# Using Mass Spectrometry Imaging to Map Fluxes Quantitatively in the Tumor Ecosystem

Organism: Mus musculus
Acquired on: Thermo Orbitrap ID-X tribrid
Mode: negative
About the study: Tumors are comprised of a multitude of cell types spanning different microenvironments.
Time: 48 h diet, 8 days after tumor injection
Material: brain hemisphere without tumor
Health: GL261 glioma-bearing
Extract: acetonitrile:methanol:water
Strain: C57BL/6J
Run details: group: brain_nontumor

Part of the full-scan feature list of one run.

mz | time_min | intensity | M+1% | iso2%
124.020 | 6.03 | 3.2e3 | - | -
486.031 | 6.03 | 3.2e3 | - | -
93.973 | 6.03 | 3.0e3 | - | -
123.995 | 6.03 | 3.0e3 | - | -
124.040 | 6.03 | 2.7e3 | - | -
123.595 | 6.03 | 2.0e3 | - | -
123.972 | 6.03 | 2.0e3 | - | -
624.069 | 6.06 | 3.0e4 | 12 | 26
106.981 | 6.06 | 2.7e4 | - | -
354.083 | 6.06 | 2.6e4 | 33 | 10
472.073 | 6.06 | 2.2e4 | - | -
80.965 | 6.06 | 2.0e4 | - | -
596.087 | 6.06 | 1.9e4 | 26 | 7
474.082 | 6.06 | 1.4e4 | - | -
721.103 | 6.06 | 1.3e4 | 33 | 24
475.085 | 6.06 | 1.3e4 | - | -
749.075 | 6.06 | 7.9e3 | - | -
80.957 | 6.06 | 7.8e3 | - | -
167.997 | 6.06 | 6.1e3 | - | -
726.121 | 6.06 | 5.3e3 | 70 | -
479.098 | 6.06 | 5.2e3 | - | -
726.111 | 6.06 | 3.8e3 | - | -
161.045 | 6.06 | 3.7e3 | - | -
148.040 | 6.06 | 3.5e3 | - | -
698.139 | 6.06 | 3.2e3 | - | -
848.112 | 6.06 | 2.6e3 | - | -
751.080 | 6.06 | 2.3e3 | - | -
368.038 | 6.06 | 1.9e3 | - | -
174.016 | 6.09 | 2.0e4 | - | -
124.012 | 6.09 | 5.7e3 | - | -
124.017 | 6.09 | 5.7e3 | - | -
93.019 | 6.09 | 4.5e3 | - | -
273.000 | 6.09 | 3.4e3 | - | -
207.990 | 6.09 | 3.0e3 | - | -
86.514 | 6.09 | 2.9e3 | - | -
480.102 | 6.09 | 2.8e3 | - | -
123.988 | 6.09 | 1.8e3 | - | -
108.977 | 6.09 | 1.6e3 | - | -
86.515 | 6.09 | 1.6e3 | - | -
88.040 | 6.12 | 2.6e4 | - | -
165.059 | 6.12 | 1.6e4 | - | -
506.127 | 6.12 | 7.7e3 | - | -
130.051 | 6.12 | 4.8e3 | - | -
123.974 | 6.12 | 4.3e3 | - | -
124.040 | 6.12 | 2.1e3 | - | -
211.025 | 6.12 | 1.7e3 | - | -
259.106 | 6.15 | 2.7e4 | - | -
91.050 | 6.15 | 2.2e4 | - | -
200.032 | 6.15 | 1.9e4 | - | -
95.980 | 6.15 | 1.8e4 | - | -
125.004 | 6.15 | 1.3e4 | - | -
152.996 | 6.15 | 1.1e4 | - | -
302.101 | 6.15 | 1.1e4 | - | -
242.080 | 6.15 | 9.6e3 | - | -
156.006 | 6.15 | 5.8e3 | - | -
181.027 | 6.15 | 5.5e3 | - | -
96.970 | 6.15 | 5.3e3 | - | -
162.049 | 6.15 | 4.8e3 | - | -
331.555 | 6.15 | 3.2e3 | - | -
241.072 | 6.15 | 2.6e3 | - | -
239.115 | 6.15 | 2.0e3 | - | -
319.126 | 6.15 | 2.0e3 | - | -
197.022 | 6.18 | 3.1e4 | - | -
436.109 | 6.18 | 2.8e4 | 38 | 26
435.105 | 6.18 | 1.9e4 | - | -
163.052 | 6.18 | 1.6e4 | - | -
434.101 | 6.18 | 1.4e4 | - | -
167.066 | 6.18 | 1.4e4 | - | -
431.091 | 6.18 | 1.3e4 | 37 | -
148.051 | 6.18 | 1.2e4 | - | -
433.098 | 6.18 | 8.3e3 | - | -
305.112 | 6.18 | 7.3e3 | - | -
164.056 | 6.18 | 7.1e3 | - | -
87.009 | 6.18 | 6.5e3 | - | -
245.090 | 6.18 | 5.8e3 | - | -
166.062 | 6.18 | 5.6e3 | - | -
154.541 | 6.18 | 5.5e3 | - | -
226.049 | 6.18 | 4.7e3 | - | -
316.116 | 6.18 | 4.0e3 | - | -
177.040 | 6.18 | 3.0e3 | - | -
93.009 | 6.18 | 2.9e3 | - | -
97.041 | 6.18 | 2.1e3 | - | -
283.114 | 6.21 | 2.0e4 | - | -
306.070 | 6.21 | 1.9e4 | - | -
386.146 | 6.21 | 1.8e4 | - | -
161.045 | 6.21 | 1.2e4 | - | -
133.051 | 6.21 | 1.0e4 | - | -
89.043 | 6.21 | 9.2e3 | - | -
307.074 | 6.21 | 7.5e3 | - | -
255.077 | 6.21 | 7.1e3 | - | -
145.014 | 6.21 | 6.5e3 | - | -
225.090 | 6.21 | 4.5e3 | - | -
99.020 | 6.21 | 4.5e3 | - | -
281.249 | 6.21 | 3.8e3 | - | -
214.045 | 6.21 | 3.7e3 | - | -
223.084 | 6.21 | 3.7e3 | - | -
165.041 | 6.21 | 1.9e3 | - | -
193.073 | 6.24 | 3.2e4 | - | -
155.043 | 6.24 | 2.9e4 | 15 | -
150.058 | 6.24 | 2.7e4 | - | -
132.048 | 6.24 | 2.6e4 | - | -
131.045 | 6.24 | 1.9e4 | - | -
173.495 | 6.24 | 1.8e4 | - | -
314.093 | 6.24 | 1.8e4 | - | -
151.059 | 6.24 | 1.7e4 | - | -
123.902 | 6.24 | 1.5e4 | - | -
154.040 | 6.24 | 1.5e4 | - | -
276.102 | 6.24 | 1.4e4 | - | -
573.232 | 6.24 | 1.3e4 | 43 | -
155.545 | 6.24 | 1.1e4 | - | -
277.106 | 6.24 | 9.5e3 | - | -
572.230 | 6.24 | 8.3e3 | - | -
105.936 | 6.24 | 8.2e3 | - | -
153.538 | 6.24 | 7.3e3 | - | -
152.044 | 6.24 | 6.6e3 | - | -
568.216 | 6.24 | 6.3e3 | - | -
226.094 | 6.24 | 6.1e3 | - | -
272.089 | 6.24 | 6.0e3 | - | -
114.936 | 6.24 | 5.5e3 | - | -
75.009 | 6.24 | 5.3e3 | - | -
571.225 | 6.24 | 5.3e3 | - | -
275.099 | 6.24 | 5.3e3 | - | -
89.037 | 6.24 | 5.2e3 | - | -
224.087 | 6.24 | 4.8e3 | - | -
78.967 | 6.24 | 4.5e3 | - | -
278.109 | 6.24 | 4.3e3 | - | -
94.983 | 6.24 | 4.2e3 | - | -
279.113 | 6.24 | 4.1e3 | - | -
274.096 | 6.24 | 4.1e3 | - | -
227.202 | 6.24 | 3.4e3 | - | -
77.773 | 6.24 | 2.9e3 | - | -
623.194 | 6.24 | 2.8e3 | - | -
570.220 | 6.24 | 2.7e3 | - | -
239.140 | 6.24 | 2.6e3 | - | -
111.020 | 6.24 | 2.5e3 | - | -
292.080 | 6.24 | 2.4e3 | - | -
145.051 | 6.24 | 2.2e3 | - | -
332.072 | 6.24 | 2.2e3 | - | -
188.057 | 6.24 | 2.0e3 | - | -
202.079 | 6.24 | 1.6e3 | - | -
662.101 | 6.26 | 2.7e4 | 26 | 22
667.119 | 6.26 | 2.4e4 | 28 | -
311.085 | 6.26 | 2.1e4 | - | -
130.059 | 6.26 | 1.7e4 | - | -
154.541 | 6.26 | 1.6e4 | - | -
149.053 | 6.26 | 1.6e4 | - | -
152.534 | 6.26 | 1.3e4 | - | -
413.202 | 6.26 | 1.2e4 | - | -
798.191 | 6.26 | 9.4e3 | - | -
793.169 | 6.26 | 7.1e3 | - | -
412.198 | 6.26 | 7.1e3 | - | -
666.115 | 6.26 | 6.8e3 | - | -
130.058 | 6.26 | 6.7e3 | - | -
411.196 | 6.26 | 6.6e3 | - | -
153.036 | 6.26 | 5.4e3 | - | -
157.123 | 6.26 | 5.4e3 | - | -
304.115 | 6.26 | 4.7e3 | - | -
665.111 | 6.26 | 4.6e3 | - | -
107.934 | 6.26 | 4.3e3 | - | -
408.166 | 6.26 | 4.2e3 | - | -
303.111 | 6.26 | 4.0e3 | - | -
410.192 | 6.26 | 3.8e3 | - | -
97.028 | 6.26 | 3.8e3 | - | -
151.055 | 6.26 | 3.7e3 | - | -
407.162 | 6.26 | 3.6e3 | - | -
155.002 | 6.26 | 3.1e3 | - | -
333.076 | 6.26 | 2.8e3 | - | -
328.058 | 6.26 | 2.3e3 | - | -
115.076 | 6.26 | 1.9e3 | - | -
192.070 | 6.29 | 3.3e4 | - | -
191.067 | 6.29 | 1.7e4 | - | -
103.059 | 6.29 | 1.6e4 | - | -
181.045 | 6.29 | 1.2e4 | - | -
190.063 | 6.29 | 1.1e4 | - | -
672.133 | 6.29 | 7.1e3 | 35 | -
180.042 | 6.29 | 6.0e3 | - | -
179.038 | 6.29 | 5.3e3 | - | -
540.055 | 6.29 | 4.3e3 | - | -
173.009 | 6.29 | 3.5e3 | - | -
189.060 | 6.29 | 3.4e3 | - | -
162.982 | 6.29 | 2.7e3 | - | -
674.141 | 6.29 | 2.2e3 | - | -
153.067 | 6.32 | 1.9e4 | - | -
669.130 | 6.32 | 7.5e3 | 64 | -
814.171 | 6.32 | 6.4e3 | 34 | -
74.991 | 6.32 | 5.7e3 | - | -
545.072 | 6.32 | 4.5e3 | - | -
150.087 | 6.32 | 3.7e3 | - | -
143.108 | 6.32 | 2.1e3 | - | -
172.041 | 6.35 | 7.2e3 | - | -
149.050 | 6.35 | 6.0e3 | - | -
668.127 | 6.35 | 5.3e3 | - | -
819.196 | 6.35 | 3.4e3 | 54 | -
816.184 | 6.35 | 3.3e3 | - | -
103.004 | 6.38 | 2.6e4 | - | -
147.068 | 6.38 | 1.6e4 | - | -
129.039 | 6.38 | 1.1e4 | - | -
105.065 | 6.38 | 1.1e4 | - | -
171.038 | 6.38 | 7.3e3 | - | -
231.063 | 6.38 | 3.5e3 | - | -
